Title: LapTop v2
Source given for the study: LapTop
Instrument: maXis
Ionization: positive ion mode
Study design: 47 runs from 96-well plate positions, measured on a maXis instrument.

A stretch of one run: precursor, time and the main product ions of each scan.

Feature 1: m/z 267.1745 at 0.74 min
# Peak m/z	Height
62.021	3401
95.081	2783
121.069	2577
123.959	2474
137.040	2474
192.073	2526
221.123	3299
249.150	3814
250.110	2628
265.141	10000

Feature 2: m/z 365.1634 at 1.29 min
# Peak m/z	Height
125.147	7764
161.060	8213
168.997	10000
183.106	8955
228.996	7910
230.080	8809
231.107	7466
232.075	7168
319.165	7764
327.086	7466

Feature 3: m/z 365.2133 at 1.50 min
# Peak m/z	Height
121.030	3494
167.004	3278
168.070	2957
171.079	3440
183.096	10000
195.122	3656
203.017	4191
206.120	3601
215.062	3171
319.161	2957

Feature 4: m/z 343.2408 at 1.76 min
# Peak m/z	Height
90.110	792
105.033	2306
106.033	1003
139.047	898
163.076	1039
181.085	1285
183.099	10000
184.103	1902
199.058	916
283.150	845

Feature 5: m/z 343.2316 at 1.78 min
# Peak m/z	Height
103.058	748
105.031	1027
135.044	733
155.963	674
163.077	1364
169.095	894
183.099	10000
184.102	806
185.107	689
218.991	733

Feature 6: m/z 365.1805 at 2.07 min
# Peak m/z	Height
64.094	4097
167.079	4264
181.082	9507
183.102	4181
195.100	5903
223.094	6312
243.094	10000
268.071	4917
303.142	4097
363.160	4181

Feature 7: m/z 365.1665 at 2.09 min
# Peak m/z	Height
118.080	4231
163.037	3924
179.069	4231
183.118	4616
195.100	5233
205.079	5310
207.062	10000
208.014	4309
302.167	4154
347.168	3924

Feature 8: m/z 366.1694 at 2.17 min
# Peak m/z	Height
181.087	10000
197.043	5605
209.073	6551
244.109	4829
252.114	4224
253.256	3966
257.058	4224
304.248	3878
310.969	4312
327.165	3878

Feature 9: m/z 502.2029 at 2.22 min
# Peak m/z	Height
197.026	7295
223.090	8915
239.089	6620
261.107	10000
266.147	6349
273.039	6892
292.886	6349
299.141	6485
306.159	7163
388.004	6892

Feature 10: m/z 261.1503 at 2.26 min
# Peak m/z	Height
109.072	8498
110.101	10000
112.079	8331
141.021	8164
158.076	7830
178.057	7333
180.106	8665
181.103	8498
183.032	8832
253.816	7667

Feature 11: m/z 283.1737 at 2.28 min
# Peak m/z	Height
99.042	6807
152.958	6669
155.031	8054
187.074	6669
192.103	6807
210.118	7223
222.055	6807
238.238	7500
267.163	10000
281.136	7084

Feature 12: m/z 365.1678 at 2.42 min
# Peak m/z	Height
110.072	4532
139.054	4703
154.065	6667
156.963	4875
181.066	4446
205.083	4703
209.083	4789
223.093	10000
259.083	4789
303.143	6413

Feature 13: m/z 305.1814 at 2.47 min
# Peak m/z	Height
108.975	1185
109.067	1245
137.059	10000
138.061	1265
147.095	1165
153.071	1104
181.065	1847
213.096	1405
270.753	1285
285.114	1285

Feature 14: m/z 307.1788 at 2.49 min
# Peak m/z	Height
120.079	1592
121.065	1509
145.986	1843
168.026	1564
185.078	1564
187.030	2067
216.145	1537
221.052	1564
251.953	1732
305.158	10000

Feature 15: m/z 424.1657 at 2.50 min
# Peak m/z	Height
123.043	1257
139.039	1301
147.047	664
179.072	1140
181.083	871
223.093	10000
224.094	1392
225.109	4866
237.111	1095
265.145	862

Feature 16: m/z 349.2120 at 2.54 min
# Peak m/z	Height
69.970	938
125.059	1453
153.056	4409
154.060	1761
155.068	1478
170.065	938
185.080	10000
186.085	1067
191.070	900
220.107	964

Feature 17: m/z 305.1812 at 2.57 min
# Peak m/z	Height
100.086	1000
107.048	1705
122.037	4475
137.060	10000
153.070	2458
156.893	1033
165.070	1049
181.072	2114
209.054	1164
219.161	1000

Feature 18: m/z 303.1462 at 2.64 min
# Peak m/z	Height
94.040	3403
122.037	8467
137.060	10000
138.063	1433
141.072	1065
152.061	1494
153.067	1578
165.073	1019
181.066	2123
197.066	1288

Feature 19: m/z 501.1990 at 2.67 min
# Peak m/z	Height
137.062	6698
183.061	6885
185.078	7733
261.132	7073
267.116	6981
281.139	8015
283.117	7733
283.149	10000
299.145	6603
471.107	7073

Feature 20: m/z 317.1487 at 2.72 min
# Peak m/z	Height
161.061	5967
167.033	3999
167.070	5205
178.065	6128
179.033	4158
182.057	9521
192.078	5176
194.055	10000
197.080	5493
209.084	4094

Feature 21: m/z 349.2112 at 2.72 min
# Peak m/z	Height
95.013	2070
110.035	4055
125.060	8895
139.040	2839
153.054	10000
154.062	5971
155.034	1217
170.055	2244
185.081	7038
186.085	1419

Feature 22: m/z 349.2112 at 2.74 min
# Peak m/z	Height
95.014	1102
110.037	2756
125.059	4856
127.040	1326
139.039	2737
153.055	10000
154.062	5928
155.032	1444
170.057	1801
185.080	9175

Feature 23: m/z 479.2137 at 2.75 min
# Peak m/z	Height
153.054	5781
167.070	7769
178.062	4551
182.057	7012
185.081	6538
194.057	9116
197.083	6948
209.080	10000
227.093	4436
251.125	3923

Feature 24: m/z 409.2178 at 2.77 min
# Peak m/z	Height
137.059	4273
155.085	4781
181.054	6156
209.080	10000
211.065	4201
223.095	4345
225.116	4345
250.060	4129
393.207	4492
407.205	6300

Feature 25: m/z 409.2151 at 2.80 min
# Peak m/z	Height
109.025	9767
124.036	10000
137.061	7060
171.032	7060
188.083	9651
203.039	6940
207.102	6588
241.142	7769
253.094	6588
394.206	7297

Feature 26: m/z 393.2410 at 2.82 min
# Peak m/z	Height
91.053	5235
149.024	10000
151.037	7291
151.058	5421
157.018	6077
167.063	5326
193.081	7572
201.876	5796
209.078	6821
225.924	5421

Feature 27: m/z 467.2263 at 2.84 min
# Peak m/z	Height
137.061	2672
153.058	2139
159.084	2893
167.066	2452
237.110	2546
267.118	2829
281.134	5000
282.144	2264
283.119	2546
283.151	10000

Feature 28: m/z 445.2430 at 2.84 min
# Peak m/z	Height
145.100	3206
147.081	5762
158.073	3184
159.079	3967
159.117	3645
175.073	4739
187.108	4097
193.085	4192
247.133	3540
265.144	10000

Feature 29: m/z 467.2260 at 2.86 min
# Peak m/z	Height
181.048	2913
210.084	2983
247.128	2913
265.143	3194
267.155	2562
268.158	2738
281.139	8949
283.151	10000
449.174	2562
465.241	2597

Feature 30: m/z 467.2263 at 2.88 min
# Peak m/z	Height
99.040	3212
117.068	3762
167.070	3669
265.141	4357
267.119	3900
267.153	5138
281.138	6513
282.144	3624
283.152	10000
449.180	4037
